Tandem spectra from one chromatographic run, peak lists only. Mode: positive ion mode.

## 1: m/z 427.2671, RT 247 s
427.265(100), 425.175(27), 425.308(7), 384.255(5), 117.090(5), 215.135(3), 180.102(3), 166.081(3), 163.109(3), 341.749(3), 365.166(3), 416.237(3), 387.247(3), 416.274(3), 320.165(2), 174.088(2), 305.134(2), 201.021(2), 270.206(2), 270.778(2), 135.101(2), 283.155(2), 186.121(2), 351.183(2), 363.942(2), 324.130(2), 354.139(2), 168.108(2), 284.162(2), 371.263(2), 424.734(2), 285.124(2), 317.204(2), 97.102(2), 130.075(2), 215.176(2)

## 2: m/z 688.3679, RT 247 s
688.374(100), 546.264(45), 470.258(37), 396.192(36), 273.121(35), 250.112(32), 563.284(29), 293.186(28), 393.206(27), 357.181(25), 268.115(23), 562.286(23), 375.189(22), 436.187(20), 285.123(20), 303.175(20), 421.178(18), 686.361(17), 506.264(16), 333.173(16), 269.124(16), 313.142(16), 632.329(16), 240.122(16), 248.742(15), 266.105(15), 345.183(15), 304.147(14), 631.349(14), 158.964(13), 547.287(13), 388.192(13), 560.276(13), 208.090(12), 279.842(12), 301.156(12)

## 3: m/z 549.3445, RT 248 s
300.184(100), 299.177(98), 549.346(80), 547.324(31), 199.133(21), 301.184(16), 271.142(9), 424.261(9), 221.138(8), 226.152(8), 164.068(7), 425.265(7), 527.192(6), 272.154(6), 286.167(6), 485.267(6), 89.063(5), 273.161(5), 285.160(5), 528.211(5), 225.141(5), 147.116(5), 133.088(5), 426.288(5), 269.123(4), 505.695(4), 224.135(4), 302.191(4), 531.368(4), 131.073(4), 144.081(4), 325.086(4), 300.122(4), 262.191(4), 224.104(4), 237.807(4)

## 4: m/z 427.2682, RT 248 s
427.267(100), 425.177(34), 155.105(7), 117.090(6), 425.254(6), 301.156(6), 134.098(5), 305.135(5), 95.090(5), 163.113(5), 223.105(5), 286.932(4), 340.150(4), 292.202(4), 226.057(4), 366.806(4), 364.016(4), 272.123(4), 194.114(3), 234.121(3), 283.123(3), 379.168(3), 201.099(3), 357.008(3), 149.093(3), 193.078(3), 206.080(3), 286.141(3), 295.214(3), 160.079(3), 416.788(3), 230.154(3), 279.154(3), 307.177(3), 341.135(3), 390.140(3)

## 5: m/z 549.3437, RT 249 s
549.346(100), 299.176(97), 300.183(69), 547.324(23), 301.189(21), 199.130(13), 241.172(10), 225.138(10), 425.269(8), 227.157(8), 424.259(7), 211.122(7), 164.071(7), 226.147(6), 426.274(5), 302.192(5), 423.252(4), 527.197(4), 195.110(4), 285.164(4), 133.084(4), 271.143(4), 200.133(4), 239.157(4), 87.043(3), 103.042(3), 212.838(3), 238.159(3), 511.206(3), 189.085(3), 242.135(3), 270.095(3), 299.076(3), 146.097(3), 198.119(3), 547.835(3)

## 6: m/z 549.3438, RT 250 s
549.342(100), 299.175(92), 300.182(79), 301.186(32), 547.328(30), 425.266(14), 424.253(12), 271.147(12), 225.137(8), 199.134(8), 426.265(7), 227.152(6), 133.082(6), 197.107(6), 547.278(5), 241.180(5), 302.196(5), 211.123(5), 546.328(4), 239.154(4), 423.256(4), 375.178(4), 226.140(4), 538.280(4), 173.079(4), 527.316(3), 308.286(3), 196.103(3), 118.081(3), 299.107(3), 364.132(3), 280.156(3), 428.206(3), 183.136(3), 221.139(3), 272.139(3)

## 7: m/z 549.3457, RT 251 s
299.175(100), 300.182(82), 549.344(79), 301.189(18), 424.257(15), 547.331(10), 425.271(9), 199.134(8), 241.169(6), 271.140(6), 530.247(5), 164.073(5), 422.251(5), 426.271(5), 130.098(5), 197.107(5), 547.270(5), 256.036(4), 225.140(4), 529.193(4), 305.132(4), 103.040(4), 416.235(4), 89.055(4), 211.085(4), 343.164(4), 546.304(4), 469.240(3), 263.245(3), 285.158(3), 296.039(3), 229.101(3), 384.691(3), 162.093(3), 216.080(3), 331.197(3)

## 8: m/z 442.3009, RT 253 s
143.106(100), 425.271(22), 126.089(7), 144.113(4), 321.171(4), 233.027(3), 232.109(3), 289.102(3), 379.210(3), 286.145(3), 117.094(3), 423.250(3), 426.279(3), 177.112(3), 360.124(3), 161.099(3), 182.086(3), 189.107(3), 287.138(3), 189.146(3), 223.147(3), 233.065(3), 261.197(3), 197.130(2), 205.121(2), 423.196(2), 425.208(2), 87.045(2), 256.172(2), 166.085(2), 354.087(2), 120.091(2), 124.083(2), 227.174(2), 230.157(2), 328.928(2)

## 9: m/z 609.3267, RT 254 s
168.100(100), 293.186(97), 166.085(75), 150.093(70), 609.321(52), 291.172(47), 275.180(38), 589.295(24), 148.074(20), 607.320(18), 294.190(17), 293.114(13), 299.134(13), 590.293(13), 464.214(13), 276.177(12), 151.096(12), 180.102(11), 233.167(10), 292.186(10), 301.151(10), 89.060(9), 303.176(9), 87.045(9), 362.198(9), 359.152(9), 169.099(8), 283.155(8), 133.088(8), 259.153(8), 485.252(8), 392.202(8), 273.160(7), 465.224(7), 287.139(7), 465.524(7)

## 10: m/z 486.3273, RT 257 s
143.107(100), 486.323(50), 469.303(28), 470.302(12), 450.302(7), 144.109(6), 133.086(4), 468.321(3), 484.272(3), 357.283(3), 177.110(3), 300.157(3), 484.246(3), 275.183(3), 469.256(2), 230.131(2), 145.115(2), 273.227(2), 175.147(2), 275.098(2), 451.316(2)

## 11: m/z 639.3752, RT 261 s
347.196(100), 222.114(61), 303.169(56), 204.103(51), 291.171(24), 223.116(20), 345.182(17), 293.186(16), 304.170(14), 166.086(14), 133.088(13), 126.092(13), 637.339(12), 621.369(11), 295.160(10), 348.152(10), 636.358(10), 168.102(9), 348.197(9), 421.235(9), 494.268(9), 346.183(9), 453.275(9), 220.106(9), 637.419(8), 301.151(8), 294.806(8), 498.264(8), 232.121(8), 547.232(8), 622.395(8), 177.113(7), 291.080(7), 436.207(7), 311.310(7), 327.163(7)

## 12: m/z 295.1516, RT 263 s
295.150(100), 235.128(16), 153.128(11), 95.087(8), 175.051(6), 271.208(6), 259.116(6), 269.698(6), 109.099(5), 169.106(5), 85.064(5), 181.162(5), 133.097(5), 153.088(5), 219.211(5), 252.137(5), 141.093(4), 143.043(4), 113.054(4), 205.154(4), 210.152(4), 252.074(4), 137.130(4), 247.137(4), 277.215(4), 279.237(4), 125.056(3), 293.205(3), 177.167(3), 276.147(3), 135.114(3), 293.097(3), 262.893(3)

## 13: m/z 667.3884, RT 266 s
667.392(100), 309.197(9), 232.127(6), 303.175(6), 664.458(5), 276.133(5), 480.294(5), 90.988(5), 133.087(5), 251.151(4), 595.339(4), 164.105(4), 250.110(4), 367.208(4), 379.160(4), 457.758(4), 424.285(4), 287.154(4), 391.316(4), 427.259(4), 663.850(4), 218.085(4), 657.727(4), 280.041(3), 411.207(3), 665.278(3), 193.085(3), 402.862(3), 417.166(3), 514.285(3), 577.355(3), 665.328(3), 405.129(3), 551.309(3), 651.340(3), 300.146(3)

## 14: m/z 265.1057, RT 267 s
265.104(100), 194.117(11), 180.987(9), 175.116(7), 142.157(7), 115.113(7), 223.091(6), 85.097(6), 235.168(6), 223.164(6), 84.079(5), 153.063(4), 197.954(4)

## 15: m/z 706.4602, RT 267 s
143.108(100), 706.463(76), 133.089(13), 689.459(12), 689.425(10), 448.237(10), 144.104(10), 301.119(10), 704.424(9), 203.108(9), 553.364(9), 151.114(8), 458.224(8), 581.288(8), 174.137(7), 177.108(7), 289.172(7), 327.062(7), 631.060(7), 653.398(7), 444.201(7), 187.134(6), 561.230(6), 619.680(6), 150.093(6), 157.099(6), 325.199(6), 562.302(6), 637.018(6), 161.121(6), 303.046(6), 585.674(6), 586.314(6), 386.217(6), 417.201(6), 623.711(6)

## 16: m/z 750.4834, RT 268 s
143.108(100), 750.477(99), 89.060(31), 747.425(17), 747.329(16), 733.470(16), 78.091(15), 144.109(15), 748.325(15), 748.505(14), 440.189(14), 359.175(13), 177.130(13), 345.159(13), 619.359(12), 512.242(11), 166.082(11), 228.083(11), 513.778(11), 586.714(11), 626.349(11), 653.768(11), 440.242(11), 668.459(10), 683.359(10), 747.245(10), 133.064(10), 181.090(10), 194.110(10), 292.157(10), 315.049(10), 355.104(10), 598.630(10), 107.066(10), 183.116(10), 449.170(10)

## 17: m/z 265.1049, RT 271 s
265.104(100), 215.185(7), 236.136(7), 115.113(6), 194.072(6), 263.156(6), 245.141(6), 167.089(6), 193.039(6), 262.940(6), 97.097(6), 201.043(6), 138.986(5), 188.009(5), 81.067(5), 248.132(5), 178.094(4), 95.085(4), 161.062(4), 226.143(4), 193.088(4)

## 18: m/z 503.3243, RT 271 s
503.323(100), 485.334(27), 501.259(15), 439.234(11), 225.164(9), 133.087(9), 288.283(8), 438.747(8), 488.348(8), 97.066(8), 141.912(8), 279.140(7), 154.055(7), 196.097(7), 197.132(7), 281.105(7), 195.113(7), 117.053(7), 249.126(7), 265.198(7), 454.700(7), 159.099(7), 382.204(7), 391.288(7), 355.952(6), 84.081(6), 161.096(6), 187.035(6), 277.137(6), 501.207(6), 501.771(6), 173.125(6), 177.116(6), 215.128(6), 231.069(6), 355.267(6)

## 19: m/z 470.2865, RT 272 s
470.285(100), 448.502(12), 318.150(11), 245.151(11), 233.187(10), 344.147(10), 147.117(10), 221.164(10), 241.151(10), 381.322(10), 293.941(10), 333.698(10), 281.818(9), 451.353(9), 454.272(9), 436.311(9), 367.674(8), 190.165(8), 212.123(8), 330.120(8), 449.187(8), 123.080(8), 191.181(8), 122.092(8), 169.049(8), 258.170(8), 173.131(7), 298.241(7), 356.188(7), 373.276(7), 391.189(7), 428.154(7), 458.301(7), 89.058(7), 148.122(7), 168.106(7)

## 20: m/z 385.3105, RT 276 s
385.307(100), 323.147(53), 383.262(41), 383.165(39), 121.099(31), 371.219(27), 135.118(26), 199.150(23), 147.115(21), 173.140(21), 349.291(17), 119.083(17), 350.295(16), 213.170(16), 129.085(14), 310.250(14), 307.241(14), 175.142(13), 263.114(13), 367.295(13), 166.087(12), 183.114(12), 159.114(11), 171.119(11), 300.247(11), 366.754(11), 215.185(11), 107.088(10), 174.133(10), 217.152(10), 267.219(10), 380.755(10), 153.088(10), 237.108(10), 281.233(10), 347.097(10)

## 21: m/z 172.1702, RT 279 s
172.172(100), 118.907(10), 120.025(9)

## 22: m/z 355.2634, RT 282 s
355.267(100), 247.167(19), 119.084(17), 245.159(17), 109.061(16), 161.134(14), 239.182(14), 197.131(14), 227.181(14), 280.055(12), 133.099(12), 265.178(11), 211.157(11), 339.273(11), 132.089(11), 144.087(11), 261.198(10), 353.228(10), 255.210(10), 201.179(9), 308.995(9), 337.215(9), 147.118(9), 163.116(9), 83.084(8), 135.120(8), 319.246(8), 171.111(8), 210.141(8), 319.271(8), 353.206(8), 122.070(8), 149.125(8), 183.117(8), 295.131(8), 157.098(7)

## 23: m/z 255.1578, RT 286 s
255.159(100), 248.125(13), 77.004(13), 231.063(12), 150.011(11), 179.002(11), 84.043(11), 105.068(10), 119.082(10), 216.125(10), 220.131(8), 236.239(7), 151.148(7), 177.018(6), 227.098(6), 123.010(6), 239.037(5)

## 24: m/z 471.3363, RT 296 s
171.138(100), 453.306(15), 172.142(11), 454.312(3), 471.336(3), 89.060(3), 133.086(3)

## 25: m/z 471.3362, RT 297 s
171.138(100), 453.306(18), 172.141(11), 454.311(4), 133.086(4), 471.335(3), 89.060(3)

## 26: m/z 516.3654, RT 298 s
171.138(100), 514.359(19), 497.332(17), 172.141(11), 133.086(5), 498.336(4), 89.060(4), 177.112(2)

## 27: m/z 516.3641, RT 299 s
171.138(100), 514.359(23), 497.332(18), 172.142(11), 498.337(5), 133.085(4), 89.060(4), 177.112(2)

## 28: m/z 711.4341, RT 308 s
413.263(100), 411.245(27), 709.397(24), 414.264(22), 412.252(12), 415.269(10), 323.257(9), 410.330(8), 431.473(8), 173.120(7), 199.131(7), 382.151(7), 392.292(7), 411.333(6), 215.135(6), 615.373(6), 80.056(6), 677.292(6), 586.265(6), 709.147(5), 324.255(5), 211.109(5), 193.034(5), 251.188(5), 141.074(5), 249.160(5), 321.237(5), 324.187(5), 342.143(5), 305.162(4), 200.138(4), 355.127(4), 399.360(4), 569.338(4), 680.750(4), 109.102(4)

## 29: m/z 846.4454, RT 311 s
415.212(100), 119.086(79), 432.242(37), 416.216(29), 135.082(26), 437.197(19), 120.089(11), 281.139(9), 417.213(7), 433.237(6), 438.204(4), 129.055(4), 136.082(4), 147.065(4), 131.085(4), 133.067(3), 843.364(3), 547.285(2), 115.039(2)

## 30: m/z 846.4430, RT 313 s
119.085(100), 415.212(82), 135.082(37), 432.237(35), 416.214(31), 437.196(16), 281.140(12), 120.089(9), 434.249(8), 433.240(8), 671.176(6), 263.128(6), 842.358(4), 843.375(4), 282.141(4), 416.174(4), 756.713(3), 438.216(3), 300.095(3), 789.251(3), 148.067(3), 407.205(3), 414.276(3), 89.060(3), 554.135(3), 184.112(3), 357.145(3), 531.682(3), 89.031(2), 97.027(2), 305.159(2), 330.194(2), 344.159(2), 723.327(2), 426.340(2), 838.386(2)

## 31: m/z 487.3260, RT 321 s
487.326(100), 444.150(18), 175.147(15), 247.169(15), 413.253(15), 215.172(12), 485.284(12), 421.129(10), 353.232(10), 442.157(10), 162.115(8), 81.069(8), 431.776(8), 466.284(7), 187.150(7), 293.216(7), 445.269(7), 139.041(6), 411.177(6), 93.069(6), 120.104(6), 229.198(6), 426.138(6), 453.295(6), 173.141(6), 280.697(6), 438.201(6), 465.207(6), 279.186(5), 313.022(5), 442.329(5), 85.063(5), 109.101(5), 123.080(5), 147.121(5), 160.119(5)

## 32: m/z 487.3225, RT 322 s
487.324(100), 121.100(25), 485.310(23), 173.130(21), 353.235(20), 413.257(19), 145.100(18), 247.167(18), 444.146(14), 175.150(14), 162.112(13), 147.115(12), 313.268(12), 95.086(11), 485.269(11), 171.043(10), 419.180(10), 233.192(9), 107.085(9), 443.167(9), 216.186(9), 293.211(9), 405.149(9), 462.228(9), 150.060(8), 213.167(8), 321.298(8), 411.227(8), 431.221(8), 484.280(8), 430.204(8), 202.183(8), 277.004(8), 369.223(8), 81.071(7), 91.052(7)

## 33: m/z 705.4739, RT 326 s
357.279(100), 358.285(29), 355.264(23), 373.273(20), 375.292(12), 356.268(10), 337.254(7), 374.278(6), 195.137(5), 339.269(5), 376.296(4), 221.153(4), 261.185(4), 247.166(4), 285.189(3), 275.201(3), 229.160(3), 225.164(3), 147.115(3), 135.117(3), 321.259(3), 119.088(3), 193.125(3), 81.069(2), 163.146(2), 215.183(2), 359.286(2), 189.164(2), 229.201(2), 173.134(2), 243.213(2), 150.133(2)

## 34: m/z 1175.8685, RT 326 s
357.279(100), 785.594(40), 358.282(25), 786.596(21), 375.291(11), 787.602(6), 339.267(5), 783.570(5), 784.574(3), 393.299(3), 359.283(3), 376.292(3), 247.170(3), 355.261(2), 215.181(2), 767.583(2), 243.205(2), 337.251(2), 373.272(2)

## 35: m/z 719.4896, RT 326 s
357.279(100), 358.282(30), 355.265(22), 373.276(17), 337.252(10), 375.291(9), 339.267(7), 359.286(7), 195.139(6), 374.278(6), 356.265(6), 285.183(4), 221.153(4), 225.163(4), 215.178(4), 247.168(4), 135.114(3), 169.101(3), 159.117(3), 171.140(3), 177.126(3), 410.323(3), 177.163(3), 121.102(3), 263.204(3), 413.266(3), 241.164(3), 147.114(3), 357.204(3), 229.168(2), 235.169(2), 193.116(2), 216.184(2), 262.186(2), 161.131(2), 149.134(2)

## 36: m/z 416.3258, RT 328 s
397.311(100), 175.147(37), 398.316(34), 416.321(14), 119.084(10), 147.115(7), 145.102(6), 399.317(6), 173.131(6), 135.114(5), 239.181(5), 159.116(5), 227.177(5), 379.295(5), 133.102(5), 215.182(5), 95.085(5), 289.221(5), 171.118(4), 109.101(4), 253.195(4), 255.212(4), 161.132(4), 213.164(4), 241.194(4), 187.150(4), 107.086(3), 199.143(3), 287.204(3), 105.070(3), 240.181(3), 81.068(3), 97.100(3), 303.238(3), 176.152(2), 185.133(2)

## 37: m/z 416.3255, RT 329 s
397.310(100), 398.311(37), 416.324(17), 175.149(10), 213.163(8), 399.319(8), 289.216(8), 145.100(8), 215.178(8), 239.179(8), 119.085(6), 255.209(6), 171.119(6), 379.301(6), 254.200(5), 149.134(5), 227.181(5), 120.088(5), 159.115(5), 173.131(5), 241.201(5), 151.112(4), 133.100(4), 201.165(4), 97.101(4), 199.149(4), 315.234(3), 157.101(3), 303.233(3), 187.147(3), 235.169(3), 107.085(3), 169.102(3), 131.087(3), 143.084(3), 256.215(2)

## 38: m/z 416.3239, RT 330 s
397.310(100), 398.314(25), 416.322(20), 145.100(10), 175.146(10), 119.085(9), 213.166(7), 159.117(7), 255.210(7), 147.118(6), 399.318(6), 254.201(4), 173.132(4), 133.068(4), 287.196(4), 133.102(4), 135.116(4), 215.177(4), 171.117(3), 187.148(3), 176.153(3), 227.181(3), 76.038(3), 239.182(3), 216.183(3), 289.220(2), 211.141(2), 414.309(2), 121.101(2), 398.262(2), 161.134(2), 97.102(2), 240.181(2), 160.127(2), 183.116(2), 131.091(2)

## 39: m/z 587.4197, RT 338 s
199.170(100), 569.390(14), 200.173(13), 587.420(11), 133.086(5), 570.391(4), 89.060(4)

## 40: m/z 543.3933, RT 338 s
199.169(100), 525.364(17), 200.172(12), 543.392(8), 526.366(5), 133.085(5), 89.059(4), 177.113(2)

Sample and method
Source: Homo sapiens
Acquired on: maXis impact HD
Preparation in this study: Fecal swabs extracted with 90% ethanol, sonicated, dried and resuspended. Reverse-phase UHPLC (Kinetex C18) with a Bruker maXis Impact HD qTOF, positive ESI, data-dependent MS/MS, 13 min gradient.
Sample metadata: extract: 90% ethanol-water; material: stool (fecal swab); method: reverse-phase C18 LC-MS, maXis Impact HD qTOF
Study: American Gut Phase 1 - Metabolomics
Tags: human, stool, fecal, metabolome
Repository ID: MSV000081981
